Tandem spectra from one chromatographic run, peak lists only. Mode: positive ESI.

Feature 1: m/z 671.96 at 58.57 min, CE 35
Moderate [10 to 40%]	295.19 353.42 366.23 486.44 493.11 528.34 573.25 591.70 614.57 628.28 635.32 641.32 646.12 654.85
Intense [over 40%]	441.57 465.98 581.26 587.78 625.75 634.26 653.59 654.22

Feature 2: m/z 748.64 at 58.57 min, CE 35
Moderate [10 to 40%]	320.20 353.07 362.66 469.09 500.29 568.20 570.25 586.03 662.48 685.30 717.10 729.91 732.18
Intense [over 40%]	427.37 516.12 629.91 645.43 712.15 721.46 731.03

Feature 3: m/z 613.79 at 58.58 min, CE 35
Moderate [10 to 40%]	255.24 274.33 277.24 307.01 340.91 377.32 398.57 411.25 451.34 453.36 467.16 477.66 483.93 485.21 538.14 556.65 594.29 596.42 605.24
Intense [over 40%]	466.19 582.07 595.47

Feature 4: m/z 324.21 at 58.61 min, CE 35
Faint [up to 10%]	212.01
Intense [over 40%]	268.11

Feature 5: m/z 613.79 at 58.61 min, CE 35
Moderate [10 to 40%]	307.33 327.33 334.20 346.52 435.30 453.14 472.02 484.63 495.45 513.54 538.81 550.11 569.60 575.14 577.94 596.26 599.60 605.10
Intense [over 40%]	564.49 581.33 582.33 595.41

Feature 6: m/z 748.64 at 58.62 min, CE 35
Faint [up to 10%]	303.18 650.54
Moderate [10 to 40%]	374.74 393.31 410.29 459.99 467.31 491.31 560.58 611.29 667.33 701.77 704.70 712.76 716.30 731.36 748.77
Intense [over 40%]	435.27 481.06 642.37 730.43 734.94

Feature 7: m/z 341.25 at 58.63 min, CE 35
Faint [up to 10%]	134.98 217.19 245.37 247.16 295.11 299.14 305.13 341.25
Intense [over 40%]	323.20

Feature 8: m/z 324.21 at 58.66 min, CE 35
Faint [up to 10%]	212.01
Intense [over 40%]	268.13

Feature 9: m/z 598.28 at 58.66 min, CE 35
Faint [up to 10%]	402.27 427.32
Moderate [10 to 40%]	236.32 240.13 262.04 291.21 388.23 433.20 437.30 438.19 440.20 455.82 469.08 473.30 523.38 562.27
Intense [over 40%]	309.15 419.30 451.19 548.33 566.29 580.22

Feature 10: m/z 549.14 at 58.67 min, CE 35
Faint [up to 10%]	161.08 327.17 447.21 456.17 473.27 491.12 504.28 512.10
Moderate [10 to 40%]	247.04 299.33 311.27 352.57 433.33 459.64 474.14 505.34 513.09 517.25 530.19 532.22 533.53
Intense [over 40%]	530.99

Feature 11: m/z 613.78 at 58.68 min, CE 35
Faint [up to 10%]	262.23 329.09 455.11 564.36
Moderate [10 to 40%]	195.94 213.24 257.15 306.03 307.00 308.85 408.15 434.49 438.24 457.37 465.73 471.23 538.23 549.99 582.42 596.30
Intense [over 40%]	581.39 595.42

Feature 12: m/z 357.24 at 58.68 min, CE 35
Faint [up to 10%]	208.99 227.12 245.19 253.14 269.19 283.11 297.23 321.23
Intense [over 40%]	339.20

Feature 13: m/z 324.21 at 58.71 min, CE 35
Faint [up to 10%]	212.16
Intense [over 40%]	268.14

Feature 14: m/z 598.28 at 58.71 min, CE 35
Faint [up to 10%]	322.26
Moderate [10 to 40%]	205.98 235.99 261.96 291.10 316.10 396.16 402.24 413.98 420.22 437.53 440.10 469.10 473.26 523.22
Intense [over 40%]	309.13 419.18 438.20 451.14 548.21 566.28 580.37

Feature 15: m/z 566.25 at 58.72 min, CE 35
Faint [up to 10%]	208.13 236.03 259.32 276.26 291.09 293.15 307.95 316.33 342.25 344.08 395.80 401.24 460.69 473.34 531.29
Moderate [10 to 40%]	275.19 388.23 437.28 491.23
Intense [over 40%]	419.20 548.25

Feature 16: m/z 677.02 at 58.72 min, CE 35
Moderate [10 to 40%]	293.30 294.00 380.18 426.63 492.85 496.25 501.43 529.38 579.26 600.43 614.70 630.98 633.40 650.44
Intense [over 40%]	275.41 449.12 495.39 611.09 622.61 657.14 658.38 659.47

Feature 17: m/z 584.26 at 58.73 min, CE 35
Faint [up to 10%]	277.19 339.26 352.22 363.21 419.24 435.93 548.26
Moderate [10 to 40%]	309.19 437.20 509.31 566.21
Intense [over 40%]	455.17

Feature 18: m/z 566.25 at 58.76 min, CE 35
Faint [up to 10%]	236.04 245.04 259.24 263.23 269.02 276.10 291.18 334.12 342.15 344.24 370.24 401.15 414.26 473.33 506.55 547.60
Moderate [10 to 40%]	275.10 437.15 491.30
Intense [over 40%]	388.20 419.21 548.23

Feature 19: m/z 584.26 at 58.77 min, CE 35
Faint [up to 10%]	259.09 277.15 309.19 352.02 367.16 548.34 565.52
Moderate [10 to 40%]	437.14 509.29 566.25
Intense [over 40%]	455.18

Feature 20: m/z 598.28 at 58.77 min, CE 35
Moderate [10 to 40%]	206.21 236.09 262.10 291.21 316.28 388.08 396.07 402.11 420.28 440.25 473.39 491.31 505.27 523.20
Intense [over 40%]	309.09 419.31 438.11 451.35 469.14 548.29 566.31 580.11

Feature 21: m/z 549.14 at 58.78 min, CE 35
Faint [up to 10%]	212.89 323.70 325.34 370.19 514.03 534.51
Moderate [10 to 40%]	267.26 286.95 337.39 341.23 346.73 362.33 386.54 401.23 419.26 474.38 475.31 485.68 513.24 517.03 531.32
Intense [over 40%]	530.51

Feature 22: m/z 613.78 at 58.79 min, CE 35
Moderate [10 to 40%]	187.25 245.22 267.97 309.13 313.13 324.30 332.46 451.30 466.05 470.39 538.42 539.10 555.50 564.24 567.11 582.21 586.54 591.09 594.79 604.25
Intense [over 40%]	581.18 595.94

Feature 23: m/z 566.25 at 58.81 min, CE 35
Faint [up to 10%]	236.12 245.07 259.05 269.10 273.12 278.19 316.24 334.24 342.21 344.26 401.27 414.34 420.25 445.28 530.30 549.26
Moderate [10 to 40%]	275.24 388.26 419.23 437.16 491.28
Intense [over 40%]	548.23

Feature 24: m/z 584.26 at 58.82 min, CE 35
Faint [up to 10%]	179.10 259.20 277.07 309.23 419.30 445.79 548.20 565.59
Moderate [10 to 40%]	352.19 509.35 566.23
Intense [over 40%]	437.23 455.18

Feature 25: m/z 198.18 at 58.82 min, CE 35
Moderate [10 to 40%]	70.92 71.91 78.90 80.82 85.89 92.92 99.95 111.01 114.02 124.07 124.98 128.08 134.99 156.06 163.06 180.06
Intense [over 40%]	68.86 82.94 94.84 96.92 106.98 121.05

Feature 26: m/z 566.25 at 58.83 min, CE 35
Faint [up to 10%]	244.95 269.09 276.21 291.10 317.26 342.30 370.34 414.27 438.18 492.27 530.11
Moderate [10 to 40%]	236.08 259.24 275.20 389.31 420.25 437.18 491.25
Intense [over 40%]	388.19 419.24 548.29 549.31

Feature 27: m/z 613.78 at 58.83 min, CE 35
Moderate [10 to 40%]	198.03 237.11 257.11 274.19 299.59 307.18 308.18 333.22 343.89 409.34 471.19 485.33 509.65 553.61 555.08 556.41 577.67 593.62 595.02
Intense [over 40%]	581.23 582.26 596.20

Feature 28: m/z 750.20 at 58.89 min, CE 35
Faint [up to 10%]	364.19 417.37
Moderate [10 to 40%]	369.42 404.24 653.61 654.22 686.65 687.85 695.28 704.33
Intense [over 40%]	668.65 705.25 731.75 734.52

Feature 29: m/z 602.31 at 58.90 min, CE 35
Faint [up to 10%]	352.35 370.17 584.29
Intense [over 40%]	455.38

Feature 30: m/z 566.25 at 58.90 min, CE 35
Faint [up to 10%]	241.20 275.24 276.15 291.15 334.35 342.34 344.23 387.48 401.16 421.15
Moderate [10 to 40%]	259.11 388.23 389.27 402.10 419.29 420.33 437.13 438.09 491.15 492.21
Intense [over 40%]	548.29 549.28

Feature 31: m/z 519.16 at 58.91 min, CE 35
Moderate [10 to 40%]	175.04 183.16 185.13 200.95 203.18 237.00 266.21 309.28 381.29 399.26 449.35 462.25 472.95 475.31 499.39 500.18 503.71 504.34
Intense [over 40%]	202.02 339.12 363.22 501.21

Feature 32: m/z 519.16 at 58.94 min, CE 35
Faint [up to 10%]	240.12 242.86 268.42 289.97 309.28 332.14 333.20 379.26 458.61 459.55 475.16 483.47 487.22
Moderate [10 to 40%]	183.95 201.09 275.13 363.05 502.36 504.16
Intense [over 40%]	202.04 338.96 501.21

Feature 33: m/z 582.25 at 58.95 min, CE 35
Faint [up to 10%]	275.17 289.04 290.23 291.18 304.30 332.37 386.15 391.36 407.25 436.17 471.09 546.09
Moderate [10 to 40%]	257.18 274.15 325.30 417.28 453.25 489.19 507.20 563.35
Intense [over 40%]	435.27 564.13

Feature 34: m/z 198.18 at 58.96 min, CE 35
Moderate [10 to 40%]	66.84 71.01 71.91 78.93 85.97 96.30 99.97 110.95 113.98 124.91 127.99 156.11 163.07
Intense [over 40%]	68.94 80.86 82.94 92.93 94.95 96.96 106.96 121.02 180.07

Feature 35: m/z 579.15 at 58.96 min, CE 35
Faint [up to 10%]	272.15 311.03 351.29 370.98 425.48 439.38 459.34 479.24 491.34 507.46 518.63 524.58 533.20 540.37 548.48 558.72 561.59 569.44
Moderate [10 to 40%]	363.52 517.32
Intense [over 40%]	543.18 560.74

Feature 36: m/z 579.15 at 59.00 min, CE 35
Faint [up to 10%]	325.17 388.43 406.08 425.72 435.66 439.29 499.29 504.54 521.15 530.75 561.90 578.86
Intense [over 40%]	543.19 560.84

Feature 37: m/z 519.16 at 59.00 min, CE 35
Faint [up to 10%]	184.97 268.15 309.06 325.30 345.14 381.33 388.36 394.85 431.12 445.12 454.99 457.44 461.42 489.16 499.18
Moderate [10 to 40%]	201.06 202.06 339.13 363.19 473.35 504.14
Intense [over 40%]	501.15

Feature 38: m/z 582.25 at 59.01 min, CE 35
Faint [up to 10%]	231.07 257.03 289.28 291.16 306.62 314.20 332.31 360.14 386.23 407.26 426.23 452.30 453.36 489.07 507.25 537.41
Moderate [10 to 40%]	274.14 325.22 417.32 546.24
Intense [over 40%]	435.17 564.08

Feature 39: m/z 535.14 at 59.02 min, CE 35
Faint [up to 10%]	305.61 345.04 377.39 481.41
Moderate [10 to 40%]	196.96 299.32 324.20 337.12 353.10 356.24 387.46 402.64 405.39 418.83 430.98 445.47 460.21 462.43 463.87 517.74
Intense [over 40%]	291.21 517.12

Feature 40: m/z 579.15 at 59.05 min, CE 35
Faint [up to 10%]	278.08 418.41 490.85 503.17 505.37 517.34 534.75 564.10
Moderate [10 to 40%]	560.19
Intense [over 40%]	543.16 560.83

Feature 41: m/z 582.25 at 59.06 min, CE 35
Faint [up to 10%]	231.05 257.29 274.21 289.30 325.24 332.25 343.18 386.16 389.27 391.23 407.22 437.15 471.14 507.29 536.39
Moderate [10 to 40%]	417.22 453.10 489.32 546.13 563.59
Intense [over 40%]	435.15 564.30

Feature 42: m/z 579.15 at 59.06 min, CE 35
Faint [up to 10%]	190.98 194.84 289.17 297.18 343.31 358.12 418.36 432.53 446.91 518.34
Moderate [10 to 40%]	306.58 364.14 407.52 408.33 433.52 436.21 477.36 505.10 561.54
Intense [over 40%]	434.34 544.19 562.19

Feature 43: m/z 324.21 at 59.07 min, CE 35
Faint [up to 10%]	212.05
Intense [over 40%]	268.14

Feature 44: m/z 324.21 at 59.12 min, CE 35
Faint [up to 10%]	211.99
Intense [over 40%]	268.11

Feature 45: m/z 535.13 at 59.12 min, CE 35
Moderate [10 to 40%]	169.21 183.06 198.91 269.26 323.06 394.79 448.31 467.23 477.96 491.19 498.73 518.35
Intense [over 40%]	304.97 311.08 340.39 369.42 387.25 489.22 504.18 516.24 517.11 525.85

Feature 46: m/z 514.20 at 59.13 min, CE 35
Faint [up to 10%]	217.43 308.95 337.20 391.05 453.00 470.56 478.43 485.04
Moderate [10 to 40%]	351.55 367.31 380.40 383.40 385.38 426.84 437.71 447.43 477.48 480.48 495.00 497.34
Intense [over 40%]	341.13 496.14

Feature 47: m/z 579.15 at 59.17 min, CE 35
Faint [up to 10%]	211.00 273.49 289.10 402.30 451.30 517.16
Moderate [10 to 40%]	245.20 291.13 306.11 307.09 358.42 364.20 408.40 433.24 434.08 477.15 505.27 523.07 544.16 560.96
Intense [over 40%]	436.20 561.82

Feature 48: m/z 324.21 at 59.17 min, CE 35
Faint [up to 10%]	212.01
Intense [over 40%]	268.11

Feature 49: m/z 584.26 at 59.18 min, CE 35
Faint [up to 10%]	211.09 245.08 277.28 307.98 309.21 327.26 334.13 419.38 420.02 491.19 548.18 567.11 569.79
Moderate [10 to 40%]	269.18 352.15 436.54 438.17 509.14 565.48
Intense [over 40%]	437.24 455.10 566.18

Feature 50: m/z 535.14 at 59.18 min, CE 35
Faint [up to 10%]	315.41 413.71 503.21
Moderate [10 to 40%]	163.23 227.05 273.55 317.08 328.47 351.38 371.27 375.19 411.36 440.08 447.21 471.97 477.07 489.21 493.19 505.08
Intense [over 40%]	475.30 516.54 517.24

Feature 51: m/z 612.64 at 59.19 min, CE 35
Moderate [10 to 40%]	309.17 363.82 396.32 409.37 410.29 457.16 477.16 483.29 494.47 498.76 500.63 527.32 534.70 537.62 548.88 553.09 555.09 568.20 576.63 604.16
Intense [over 40%]	594.06 595.18

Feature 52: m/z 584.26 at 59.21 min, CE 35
Faint [up to 10%]	211.12 245.08 259.09 269.20 274.00 285.18 293.07 295.03 309.10 327.21 352.18 419.31 436.26 454.34 491.30 567.18
Moderate [10 to 40%]	438.21 509.29 565.49
Intense [over 40%]	437.18 455.28 566.21

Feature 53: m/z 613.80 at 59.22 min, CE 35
Faint [up to 10%]	177.08 339.29 353.31 367.26 417.95 496.43 550.22 569.56
Moderate [10 to 40%]	382.18 416.63 419.15 433.25 453.29 461.13 467.01 479.08 564.12 566.18 582.27 595.36 596.22
Intense [over 40%]	485.27

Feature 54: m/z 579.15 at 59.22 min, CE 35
Moderate [10 to 40%]	268.01 289.21 291.05 301.84 307.04 321.12 325.19 352.37 402.28 409.37 418.20 433.42 434.31 437.36 523.29 535.49
Intense [over 40%]	306.04 408.24 436.31 505.20 562.39 563.23

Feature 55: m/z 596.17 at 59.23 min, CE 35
Moderate [10 to 40%]	264.95 285.31 308.08 329.35 359.29 373.22 434.57 480.02 481.08 516.98 525.78 531.94 533.10 539.49 547.05 547.98 561.07 579.15 581.10
Intense [over 40%]	449.32 498.80 578.33

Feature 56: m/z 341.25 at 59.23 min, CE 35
Faint [up to 10%]	109.10 135.02 136.95 160.99 177.01 217.12 247.25 291.14 295.19 297.13 305.07 311.09 313.27 324.21
Moderate [10 to 40%]	271.04
Intense [over 40%]	309.15 323.19

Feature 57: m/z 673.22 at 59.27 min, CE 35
Faint [up to 10%]	196.99 331.00 356.19 503.73 525.53 582.42 589.04
Moderate [10 to 40%]	242.96 439.47 531.28 591.41 628.29 636.48 639.90 643.18 649.18 651.94 652.69 654.21 657.94
Intense [over 40%]	631.88 655.26

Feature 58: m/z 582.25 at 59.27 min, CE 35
Faint [up to 10%]	267.09 277.17 283.12 285.21 308.92 327.19 362.36 419.19 420.81 436.24 456.19 508.41 537.15 567.02
Moderate [10 to 40%]	245.13 438.24 454.32 509.38 565.48
Intense [over 40%]	437.27 455.22 566.21

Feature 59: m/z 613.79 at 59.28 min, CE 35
Faint [up to 10%]	307.14 364.70 367.25 435.07 442.16 449.29 453.21 462.21 539.38 564.24 566.54 569.09 578.23 581.48 582.42 595.14 597.52
Moderate [10 to 40%]	339.19 382.22 467.18 596.24
Intense [over 40%]	485.21

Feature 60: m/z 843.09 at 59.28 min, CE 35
Moderate [10 to 40%]	433.44 487.36 519.90 533.18 589.06 633.29 697.62 698.68 710.22 761.74 832.84
Intense [over 40%]	734.66 741.75 782.47 811.54 812.94 824.45

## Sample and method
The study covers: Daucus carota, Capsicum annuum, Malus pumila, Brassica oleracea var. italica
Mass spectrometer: LTQ-FT (Thermo Fisher Scientific)
Sample: isolate: KDRI2022_SE62_KP003; organism: Daucus carota; tissue: root
Title: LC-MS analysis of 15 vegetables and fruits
